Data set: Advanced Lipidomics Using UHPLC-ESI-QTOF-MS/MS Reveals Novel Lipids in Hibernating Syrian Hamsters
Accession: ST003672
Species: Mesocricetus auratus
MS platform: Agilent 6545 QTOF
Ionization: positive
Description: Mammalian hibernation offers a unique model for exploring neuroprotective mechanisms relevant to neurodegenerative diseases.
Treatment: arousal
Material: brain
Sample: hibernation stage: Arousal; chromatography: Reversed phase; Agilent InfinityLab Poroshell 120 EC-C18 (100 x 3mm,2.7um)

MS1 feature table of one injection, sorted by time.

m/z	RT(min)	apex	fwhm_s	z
857.572	9.07	1.6e3	10	-
917.593	9.07	1.6e3	10	1
933.588	9.07	1.3e3	9	1
873.547	9.07	1.1e3	11	1
851.560	9.07	1.0e3	7	-
826.564	9.07	9.9e2	7	2
747.570	9.07	8.1e2	15	-
943.587	9.07	7.1e2	5	-
1462.203	9.09	6.2e3	7	1
1484.185	9.09	6.0e3	6	1
806.566	9.09	2.0e3	11	1
1119.389	9.09	1.0e3	5	2
849.045	9.11	1.9e3	9	2
1120.372	9.11	1.6e3	7	2
776.064	9.11	1.2e3	6	-
1458.087	9.11	9.2e2	8	1
1214.840	9.11	8.4e2	6	-
184.073	9.12	1.3e3	15	-
1488.635	9.12	7.4e2	6	-
808.652	9.14	2.3e3	12	1
920.558	9.14	1.8e3	18	-
1503.123	9.14	8.2e2	9	1
1121.853	9.16	3.1e3	7	2
1481.142	9.16	1.1e3	9	1
880.525	9.16	1.0e3	14	-
1217.314	9.16	8.6e2	9	2
1194.829	9.16	8.5e2	6	-
855.539	9.16	7.7e2	13	-
1215.820	9.16	7.5e2	8	2
540.303	9.17	6.4e3	13	-
1123.337	9.17	4.6e3	7	2
745.562	9.17	2.9e3	8	2
851.648	9.17	2.8e3	10	1
850.528	9.17	2.3e3	12	2
1490.618	9.17	1.2e3	6	1
1489.635	9.17	9.9e2	5	-
878.536	9.17	8.5e2	16	-
842.531	9.19	3.4e3	18	1
600.324	9.19	3.4e3	14	1
796.543	9.19	3.4e3	12	1
1506.086	9.19	3.1e3	9	1
863.554	9.19	3.0e3	15	-
1528.068	9.19	2.1e3	9	1
778.046	9.19	1.2e3	11	2
1142.313	9.19	8.0e2	7	2
1196.320	9.19	7.6e2	7	2
518.322	9.19	7.4e2	10	-
814.511	9.21	3.9e3	12	1
944.500	9.21	2.5e3	14	1
902.515	9.21	2.4e3	30	1
1545.163	9.21	1.8e3	9	-
854.536	9.21	1.5e3	13	-
921.558	9.21	1.1e3	17	1
923.532	9.21	8.7e2	16	1
764.538	9.21	7.7e2	11	-
862.556	9.22	3.0e3	14	-
1526.153	9.22	1.8e3	10	1
936.552	9.22	1.5e3	14	1
892.527	9.22	1.1e3	17	1
848.553	9.22	7.3e2	7	-
1574.131	9.22	7.2e2	7	-
1501.085	9.22	7.1e2	8	-
832.582	9.24	5.0e3	13	1
770.613	9.24	3.7e3	11	1
876.509	9.24	2.2e3	12	1
858.520	9.24	9.3e2	16	1
794.507	9.26	6.6e3	10	1
884.535	9.26	1.3e3	29	-
857.506	9.26	1.2e3	14	-
900.678	9.26	8.4e2	5	-
828.667	9.27	2.7e3	8	1
395.305	9.27	1.5e3	8	-
429.289	9.27	1.1e3	8	-
409.320	9.29	1.3e3	8	-
938.512	9.29	9.7e2	13	1
457.321	9.29	7.9e2	10	-
1486.136	9.31	1.7e3	7	-
807.068	9.31	8.6e2	5	-
764.523	9.31	7.1e2	4	-
770.061	9.32	5.5e3	9	1
834.524	9.32	4.1e3	11	-
748.526	9.32	1.6e3	8	1
1568.158	9.32	1.6e3	9	1
864.035	9.32	8.7e2	7	-
885.541	9.32	7.9e2	32	-
766.560	9.34	6.0e3	9	1
742.538	9.34	3.0e3	18	-
848.611	9.34	1.6e3	14	1
938.585	9.34	1.2e3	8	1
797.636	9.34	9.7e2	20	-
1491.182	9.34	8.3e2	8	1
941.555	9.34	7.3e2	6	-
1516.127	9.36	3.7e3	9	1
872.557	9.36	2.0e3	11	1
963.570	9.36	9.3e2	20	1
1532.101	9.36	8.5e2	8	1
1584.168	9.36	8.1e2	5	1
626.340	9.37	1.5e3	12	-
1149.349	9.37	1.4e3	8	2
1150.044	9.37	8.4e2	8	1
